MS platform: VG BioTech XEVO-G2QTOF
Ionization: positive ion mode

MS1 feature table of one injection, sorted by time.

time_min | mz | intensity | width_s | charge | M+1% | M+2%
6.58 | 661.254 | 7.0e2 | 7 | - | - | -
6.58 | 504.305 | 1.6e2 | 4 | - | - | -
6.59 | 203.178 | 6.4e2 | 9 | - | - | -
6.59 | 707.356 | 2.4e2 | 3 | - | - | -
6.59 | 188.958 | 1.6e2 | 6 | - | - | -
6.60 | 503.264 | 2.4e2 | 3 | - | - | -
6.60 | 204.181 | 2.3e2 | 4 | - | - | -
6.60 | 127.040 | 1.8e2 | 8 | - | - | -
6.60 | 147.930 | 1.5e2 | 5 | - | - | -
6.61 | 147.119 | 2.8e2 | 2 | - | - | -
6.61 | 502.273 | 1.9e2 | 4 | - | - | -
6.61 | 163.040 | 1.7e2 | 3 | - | - | -
6.61 | 111.522 | 1.6e2 | 3 | - | - | -
6.61 | 1104.334 | 1.6e2 | 3 | - | - | -
6.61 | 489.289 | 1.3e2 | 6 | - | - | -
6.61 | 334.297 | 1.6e2 | 2 | - | - | -
6.61 | 139.110 | 1.5e2 | 12 | - | - | -
6.62 | 365.140 | 4.3e2 | 5 | - | - | -
6.62 | 527.205 | 3.6e2 | 2 | - | - | -
6.62 | 139.989 | 2.4e2 | 6 | - | - | -
6.62 | 545.255 | 2.3e2 | 2 | - | - | -
6.62 | 767.380 | 1.7e2 | 4 | - | - | -
6.62 | 151.148 | 1.6e2 | 3 | - | - | -
6.62 | 415.223 | 3.0e2 | 8 | - | - | -
6.62 | 377.178 | 2.7e2 | 11 | - | - | -
6.62 | 163.036 | 2.6e2 | 11 | - | - | -
6.62 | 483.236 | 1.9e2 | 7 | - | - | -
6.62 | 125.060 | 1.4e2 | 6 | - | - | -
6.63 | 465.226 | 5.9e2 | 5 | 1 | 30 | -
6.63 | 486.287 | 5.7e2 | 2 | - | - | -
6.63 | 567.230 | 2.2e2 | 8 | - | - | -
6.63 | 169.979 | 2.0e2 | 7 | - | - | -
6.64 | 259.206 | 7.4e2 | 5 | - | - | -
6.64 | 507.220 | 5.4e2 | 7 | - | - | -
6.64 | 241.192 | 5.3e2 | 5 | - | - | -
6.64 | 470.260 | 5.2e2 | 13 | - | - | -
6.64 | 514.320 | 4.3e2 | 4 | - | - | -
6.64 | 201.171 | 3.2e2 | 5 | - | - | -
6.64 | 128.951 | 2.8e2 | 8 | - | - | -
6.64 | 407.262 | 1.9e2 | 6 | - | - | -
